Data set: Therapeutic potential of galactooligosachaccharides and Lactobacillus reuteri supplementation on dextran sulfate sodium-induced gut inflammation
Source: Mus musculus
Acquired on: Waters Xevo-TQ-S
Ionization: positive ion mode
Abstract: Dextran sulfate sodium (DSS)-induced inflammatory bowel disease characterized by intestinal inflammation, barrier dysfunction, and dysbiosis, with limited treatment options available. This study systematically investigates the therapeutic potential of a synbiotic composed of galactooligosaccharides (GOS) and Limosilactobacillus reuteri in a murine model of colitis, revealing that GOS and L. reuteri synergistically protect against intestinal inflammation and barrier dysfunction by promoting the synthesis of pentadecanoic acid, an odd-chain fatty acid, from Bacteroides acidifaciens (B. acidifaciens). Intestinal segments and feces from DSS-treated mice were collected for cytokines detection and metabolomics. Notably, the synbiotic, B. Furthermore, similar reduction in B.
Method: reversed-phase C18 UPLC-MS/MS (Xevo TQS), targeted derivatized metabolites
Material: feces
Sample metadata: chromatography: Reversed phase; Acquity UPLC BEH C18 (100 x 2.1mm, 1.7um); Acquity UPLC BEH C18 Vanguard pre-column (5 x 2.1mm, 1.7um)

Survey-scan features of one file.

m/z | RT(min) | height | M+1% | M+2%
397.200 | 3.61 | 8.2e4 | - | -
306.100 | 3.62 | 1.8e4 | - | -
317.100 | 3.64 | 2.4e4 | - | -
356.100 | 3.64 | 9.2e3 | - | -
131.900 | 3.65 | 1.8e4 | - | -
265.020 | 3.65 | 5.1e4 | - | -
383.200 | 3.65 | 8.5e3 | - | -
287.100 | 3.69 | 9.3e3 | - | -
174.900 | 3.74 | 4.7e4 | - | -
376.970 | 3.75 | 1.1e4 | - | -
175.190 | 3.75 | 1.7e4 | - | -
403.100 | 3.77 | 2.7e3 | - | -
318.100 | 3.77 | 8.7e4 | - | -
287.100 | 3.77 | 1.3e4 | - | -
383.200 | 3.77 | 1.2e4 | - | -
356.100 | 3.80 | 5.3e3 | - | -
175.190 | 3.83 | 1.7e4 | - | -
376.970 | 3.84 | 1.2e4 | - | -
353.200 | 3.86 | 1.7e4 | - | -
287.100 | 3.87 | 6.6e3 | - | -
397.200 | 3.87 | 3.2e4 | - | -
403.100 | 3.91 | 1.9e4 | - | -
306.100 | 3.92 | 3.1e4 | - | -
353.200 | 3.92 | 1.6e4 | - | -
383.200 | 3.94 | 1.1e4 | - | -
265.020 | 3.96 | 2.1e4 | - | -
131.900 | 3.98 | 1.8e4 | - | -
287.100 | 3.99 | 3.5e4 | - | -
383.200 | 3.99 | 1.7e4 | - | -
317.100 | 4.06 | 1.6e4 | - | -
353.200 | 4.08 | 1.4e4 | - | -
317.100 | 4.12 | 1.1e4 | - | -
356.100 | 4.12 | 2.8e4 | - | -
318.100 | 4.16 | 5.2e4 | - | -
131.900 | 4.16 | 1.9e4 | - | -
317.100 | 4.16 | 4.8e3 | - | -
403.100 | 4.17 | 3.3e3 | - | -
353.200 | 4.18 | 3.6e4 | - | -
383.200 | 4.21 | 2.0e4 | - | -
397.200 | 4.21 | 1.2e4 | - | -
356.100 | 4.21 | 2.1e4 | - | -
175.190 | 4.22 | 1.8e4 | - | -
287.100 | 4.22 | 7.8e3 | - | -
306.100 | 4.25 | 1.9e4 | - | -
